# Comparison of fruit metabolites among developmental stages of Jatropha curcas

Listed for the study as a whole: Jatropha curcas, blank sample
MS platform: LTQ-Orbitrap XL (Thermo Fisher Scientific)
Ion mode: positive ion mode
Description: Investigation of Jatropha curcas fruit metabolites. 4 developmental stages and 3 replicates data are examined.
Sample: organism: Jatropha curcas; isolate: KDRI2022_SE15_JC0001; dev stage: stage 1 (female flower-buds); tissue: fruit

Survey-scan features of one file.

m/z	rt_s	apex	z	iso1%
449.078	1233	2.1e5	1	15
449.138	1233	1.9e5	1	26
329.064	1233	1.9e5	1	19
450.123	1233	1.2e5	-	-
1345.310	1235	3.7e5	1	72
897.209	1235	1.9e5	1	46
374.228	1235	1.2e5	-	-
383.065	1235	1.2e5	1	27
426.189	1235	1.1e5	-	-
332.218	1235	1.1e5	-	-
921.167	1236	1.4e5	1	48
449.084	1236	1.2e5	1	26
449.149	1236	9.7e4	-	-
449.159	1236	9.0e4	-	-
449.089	1238	2.6e5	1	25
449.129	1238	1.5e5	1	24
959.100	1239	2.6e5	1	52
264.544	1239	1.1e5	2	27
468.081	1239	9.4e4	2	39
471.090	1239	9.1e4	1	23
731.161	1241	6.4e5	1	41
567.171	1241	1.7e5	1	29
1146.149	1241	1.5e5	1	39
1144.132	1241	8.7e4	-	-
579.170	1241	8.5e4	-	-
1122.127	1243	3.6e5	1	52
970.116	1243	1.5e5	1	41
834.099	1243	1.0e5	1	36
695.312	1244	1.2e5	1	32
818.412	1244	1.1e5	-	-
641.171	1244	8.2e4	1	29
434.202	1246	2.3e5	1	19
1155.101	1246	1.2e5	1	43
565.155	1248	2.3e5	1	34
438.085	1248	9.4e4	-	-
481.229	1248	9.1e4	-	-
326.181	1250	2.3e5	-	-
619.093	1250	1.2e5	-	-
520.332	1250	1.1e5	-	-
309.154	1250	9.7e4	-	-
1015.090	1250	8.8e4	1	40
458.215	1250	8.8e4	-	-
465.102	1250	8.3e4	-	-
283.081	1251	1.2e5	-	-
334.222	1251	1.1e5	-	-
316.223	1251	1.1e5	-	-
129.127	1253	4.7e5	-	-
449.088	1253	1.8e5	-	-
449.119	1254	4.1e5	1	30
449.153	1254	8.9e4	-	-
1345.310	1256	4.1e5	1	76
921.166	1256	1.7e5	1	52
381.184	1256	1.3e5	2	44
450.094	1256	9.3e4	-	-
954.230	1258	2.7e5	1	50
449.079	1258	1.8e5	1	23
449.132	1258	1.8e5	1	27
449.076	1258	1.5e5	1	28
147.138	1258	1.3e5	-	-
506.129	1259	5.2e5	1	23
336.108	1259	3.4e5	1	19
373.113	1259	1.4e5	-	-
197.081	1259	1.2e5	-	-
355.102	1259	9.2e4	-	-
390.139	1259	8.6e4	-	-
801.080	1261	4.1e5	1	39
789.115	1261	1.0e5	1	34
332.152	1262	5.9e5	1	13
1417.185	1262	4.5e5	1	66
279.170	1262	2.1e5	1	16
360.213	1264	2.3e5	1	12
589.155	1264	1.2e5	1	26
481.097	1264	1.1e5	1	24
1155.100	1267	4.0e5	1	56
1342.149	1267	1.2e5	1	66
815.093	1267	9.9e4	1	37
397.168	1269	1.3e5	-	-
406.207	1269	1.3e5	1	21
502.300	1269	8.8e4	2	59
787.229	1271	8.3e5	1	35
482.259	1271	2.7e5	1	22
465.233	1271	2.6e5	1	24
153.127	1271	2.3e5	1	11
209.117	1271	1.7e5	-	-
451.159	1271	1.4e5	1	26
333.190	1271	1.4e5	-	-
317.065	1271	1.0e5	-	-
797.083	1272	1.8e5	1	34
579.170	1272	1.7e5	1	30
799.036	1272	8.8e4	-	-
806.141	1276	7.4e5	1	39
374.172	1276	1.2e5	1	20
1407.200	1276	9.6e4	1	63
500.261	1277	1.2e5	1	25
506.129	1279	6.8e5	1	23
336.107	1279	2.1e5	1	12
318.097	1279	1.9e5	1	16
769.088	1281	1.2e5	1	32
545.045	1281	1.1e5	-	-
799.026	1282	1.0e5	1	38
1007.040	1282	8.4e4	1	54
782.055	1284	4.8e5	1	26
357.227	1284	3.3e5	1	18
991.066	1284	1.5e5	1	45
553.263	1284	1.3e5	2	50
131.129	1286	1.5e5	-	-
252.086	1288	4.1e5	1	12
202.090	1288	2.4e5	1	10
473.107	1289	4.8e5	1	24
467.118	1289	4.4e5	1	22
611.160	1289	2.1e5	1	30
981.229	1289	1.4e5	-	-
1289.173	1289	1.2e5	1	71
147.044	1289	1.0e5	-	-
1271.163	1289	9.1e4	1	60
1476.222	1289	8.2e4	1	75
508.145	1291	4.8e5	1	25
383.146	1291	9.4e4	-	-
147.043	1291	8.8e4	-	-
487.242	1295	4.2e5	2	53
305.065	1295	2.4e5	1	17
435.128	1295	1.8e5	-	-
191.107	1295	1.7e5	1	11
897.220	1295	8.5e4	2	106
1184.127	1296	7.1e5	1	56
757.218	1296	5.4e5	1	41
597.181	1296	5.4e5	1	27
289.070	1296	2.2e5	1	11
321.060	1296	2.0e5	-	-
465.233	1296	1.7e5	1	23
482.259	1296	1.6e5	1	20
153.127	1296	1.4e5	-	-
552.222	1296	1.1e5	1	26
614.208	1296	8.9e4	1	19
346.655	1298	1.6e5	2	42
419.097	1298	1.5e5	1	23
625.176	1300	7.4e5	1	31
321.108	1300	3.5e5	1	16
241.107	1300	1.6e5	-	-
443.097	1300	1.4e5	1	27
317.065	1300	1.0e5	-	-
479.118	1300	9.2e4	-	-
905.068	1300	8.3e4	1	49
785.083	1301	3.1e5	1	37
882.215	1301	1.5e5	2	118
981.224	1301	1.2e5	2	127
369.118	1303	5.3e5	1	20
404.155	1303	2.9e5	1	18
857.250	1303	2.3e5	1	44
410.202	1303	1.6e5	1	22
318.181	1303	9.1e4	-	-
199.133	1303	8.6e4	-	-
227.128	1305	5.1e5	1	14
783.068	1305	1.7e5	1	39
336.192	1305	9.8e4	-	-
579.171	1307	9.5e4	-	-
495.113	1307	8.9e4	-	-
366.202	1307	8.3e4	-	-
655.187	1309	1.1e5	-	-
209.117	1310	3.9e5	1	12
859.341	1310	1.9e5	1	51
263.149	1310	1.7e5	-	-
191.107	1310	1.6e5	-	-
569.186	1310	1.4e5	1	39
245.138	1310	9.1e4	-	-
333.112	1310	8.6e4	-	-
397.169	1310	8.5e4	-	-
643.129	1312	2.2e5	1	30
420.223	1312	1.1e5	-	-
660.156	1312	9.6e4	-	-
1189.325	1314	2.8e5	1	56
965.089	1314	2.7e5	1	45
223.096	1314	1.8e5	-	-
410.221	1314	1.4e5	-	-
1117.376	1314	9.7e4	-	-
223.133	1314	9.5e4	-	-
389.181	1315	6.9e5	1	20
586.270	1315	6.6e5	1	26
331.154	1315	6.3e5	1	20
241.107	1315	3.7e5	1	13
540.244	1315	3.3e5	1	30
503.285	1315	3.0e5	1	25
521.129	1315	2.3e5	1	29
307.102	1315	1.8e5	-	-
1019.225	1315	1.6e5	1	57
426.233	1315	9.0e4	-	-
533.259	1317	7.5e5	1	26
589.155	1317	5.9e5	1	30
829.331	1317	5.1e5	1	45
1027.272	1317	3.5e5	1	51
219.102	1317	3.0e5	1	18
263.222	1317	2.4e5	1	16
289.092	1317	1.6e5	-	-
479.155	1317	1.4e5	1	34
606.182	1317	1.2e5	1	32
237.112	1317	9.4e4	-	-
482.259	1318	4.6e5	1	19
429.212	1318	3.9e5	1	22
433.124	1318	3.2e5	1	34
437.108	1318	3.2e5	1	17
299.076	1318	3.1e5	1	13
285.170	1318	2.5e5	-	-
955.323	1318	2.3e5	1	53
447.222	1318	2.1e5	1	35
594.269	1318	1.9e5	1	23
1021.262	1318	1.7e5	1	64
897.339	1318	1.1e5	1	47
865.219	1320	3.8e5	1	45
889.177	1320	1.7e5	1	48
1297.326	1320	1.4e5	1	68
433.083	1320	1.4e5	-	-
174.055	1320	1.3e5	-	-
433.154	1320	1.2e5	-	-
433.069	1320	9.0e4	-	-
336.192	1320	8.4e4	-	-
433.097	1322	3.9e5	1	23
1373.232	1323	8.2e5	1	64
375.165	1323	3.0e5	1	18
410.202	1323	2.1e5	1	18
159.102	1323	1.9e5	-	-
619.165	1323	1.3e5	1	33
465.233	1325	2.2e5	1	18
972.132	1326	6.3e5	1	46
445.302	1326	1.3e5	1	34
343.102	1326	1.2e5	-	-
530.150	1328	8.1e4	-	-
1387.212	1330	4.2e5	1	71
559.243	1331	1.3e5	1	32
433.149	1331	9.9e4	-	-
451.124	1331	9.4e4	1	21
889.177	1333	1.7e5	1	45
434.102	1333	1.3e5	-	-
256.547	1333	1.2e5	-	-
434.126	1333	1.1e5	-	-
1321.285	1333	9.3e4	1	68
887.202	1333	9.0e4	1	55
313.069	1335	2.3e5	1	16
433.069	1335	1.0e5	-	-
433.165	1335	8.3e4	-	-
433.161	1335	8.2e4	-	-
455.095	1336	1.5e5	1	24
452.086	1336	1.4e5	2	46
433.089	1336	1.2e5	1	30
433.152	1336	9.8e4	-	-
348.203	1336	8.5e4	-	-
495.114	1338	5.0e5	1	22
484.231	1338	9.5e4	-	-
264.533	1338	8.1e4	-	-
972.132	1339	3.8e5	-	-
997.079	1341	1.4e5	1	54
813.079	1343	1.8e5	1	40
153.127	1343	8.6e4	-	-
224.081	1345	1.0e5	-	-
295.102	1345	9.9e4	-	-
619.093	1346	2.0e5	1	30
277.164	1346	1.0e5	-	-
479.211	1346	9.1e4	2	53
933.063	1348	2.7e5	1	43
543.161	1348	2.7e5	1	32
958.152	1348	2.3e5	1	60
897.208	1352	7.5e5	1	47
550.285	1352	3.8e5	1	25
252.087	1352	1.8e5	1	12
1389.227	1352	1.5e5	1	63
453.305	1352	1.4e5	-	-
287.053	1352	1.3e5	-	-
603.222	1352	9.1e4	-	-
397.149	1353	5.9e5	1	17
432.186	1353	5.8e5	1	21
307.102	1353	2.2e5	-	-
771.104	1355	5.7e5	1	37
207.101	1355	2.1e5	1	14
463.123	1357	3.8e5	1	23
303.050	1357	2.4e5	1	12
711.192	1357	1.3e5	1	45
579.170	1359	3.4e5	1	25
1011.094	1359	2.5e5	1	42
937.094	1361	3.7e5	1	41
211.133	1361	2.1e5	-	-
973.115	1361	1.3e5	1	39
1124.142	1361	1.2e5	-	-
153.127	1361	9.0e4	-	-
346.128	1362	9.1e4	-	-
513.123	1362	8.6e4	-	-
414.233	1364	2.6e5	-	-
147.044	1364	2.4e5	-	-
199.029	1364	1.9e5	-	-
479.118	1364	1.1e5	1	18
516.201	1364	8.8e4	-	-
309.097	1366	8.1e5	1	14
435.092	1366	5.5e5	1	22
496.145	1366	3.4e5	1	25
327.107	1366	3.0e5	1	21
622.140	1366	1.5e5	-	-
165.055	1366	1.2e5	-	-
223.133	1368	3.8e5	1	12
273.076	1368	2.7e5	1	20
811.062	1368	1.1e5	1	47
336.184	1372	1.4e5	-	-
359.133	1372	1.2e5	-	-
683.303	1372	1.0e5	2	71
495.113	1374	2.5e5	1	22
611.160	1374	1.7e5	1	24
587.138	1374	1.6e5	1	23
533.201	1374	1.1e5	-	-
408.222	1376	8.9e4	-	-
271.165	1376	8.8e4	-	-
618.290	1378	3.7e5	2	63
799.099	1378	3.4e5	1	38
923.115	1378	1.8e5	1	46
711.192	1378	1.3e5	1	40
986.147	1378	1.3e5	1	39
227.164	1378	1.2e5	1	10
209.154	1378	1.2e5	-	-
535.275	1378	8.6e4	1	26
435.259	1380	8.2e4	1	25
211.133	1382	2.2e5	1	13
331.154	1382	2.0e5	1	16
617.282	1382	1.5e5	2	69
540.244	1382	9.9e4	1	29
1011.095	1382	9.2e4	1	48
246.170	1382	8.9e4	-	-
563.154	1384	4.8e5	1	31
465.102	1384	2.8e5	1	22
383.133	1384	1.4e5	1	15
418.170	1384	8.9e4	-	-
369.118	1387	3.5e5	1	21
207.065	1387	2.6e5	1	8
387.128	1387	2.2e5	1	15
556.166	1387	1.5e5	1	22
273.075	1387	1.3e5	-	-
303.013	1387	8.4e4	-	-
292.191	1389	2.5e5	1	17
633.108	1389	1.4e5	1	27
204.105	1391	3.4e5	-	-
538.228	1391	3.1e5	1	20
341.138	1391	3.0e5	1	20
235.096	1391	1.1e5	-	-
505.092	1392	1.7e5	1	24
339.107	1392	1.3e5	-	-
579.189	1392	1.0e5	-	-
528.353	1392	9.7e4	-	-
1099.366	1392	8.7e4	-	-
1013.293	1394	8.3e5	1	53
257.555	1394	1.3e5	2	27
348.203	1394	1.2e5	-	-
209.117	1394	1.0e5	-	-
572.379	1394	9.3e4	1	35
1087.293	1394	8.3e4	1	53
305.065	1395	5.7e5	1	19
1029.288	1395	1.1e5	1	60
377.180	1399	8.1e4	-	-
209.154	1401	1.3e5	1	15
227.164	1401	1.2e5	1	15
512.244	1401	1.0e5	2	64
403.102	1401	9.9e4	-	-
587.139	1401	8.2e4	1	35
547.144	1402	1.7e5	1	22
601.253	1402	1.7e5	-	-
605.113	1404	1.1e5	1	36
851.218	1406	3.0e5	1	49
815.093	1406	2.7e5	1	31
216.159	1406	1.8e5	-	-
993.084	1406	9.2e4	1	45
1002.142	1406	8.6e4	1	46
153.127	1408	4.7e5	-	-
317.065	1408	2.7e5	1	14
501.100	1408	9.2e4	-	-
461.107	1412	2.0e5	1	24
333.190	1414	5.4e5	1	19
378.248	1414	1.7e5	1	22
355.172	1414	1.7e5	-	-
171.138	1414	1.7e5	-	-
533.201	1414	1.1e5	1	18
403.154	1414	8.3e4	-	-
407.191	1416	2.0e5	1	18
587.103	1416	1.9e5	1	35
331.154	1416	1.5e5	1	19
361.164	1416	1.2e5	-	-
285.169	1418	9.1e4	-	-
251.185	1418	8.7e4	-	-
521.128	1420	2.1e5	1	19
163.075	1420	1.9e5	-	-
131.049	1420	9.7e4	-	-
923.115	1422	8.4e4	-	-
783.067	1422	8.2e4	-	-
509.129	1424	8.3e5	1	25
643.129	1424	8.4e4	1	30
209.153	1428	3.7e5	1	14
211.169	1428	2.8e5	1	13
449.093	1428	1.1e5	-	-
449.120	1428	8.9e4	-	-
471.089	1430	2.3e5	1	20
264.544	1430	1.7e5	2	22
272.530	1430	1.5e5	2	24
473.065	1430	1.5e5	1	21
491.118	1431	1.0e5	-	-
575.139	1433	2.6e5	1	26
295.102	1433	1.4e5	-	-
429.252	1433	1.1e5	-	-
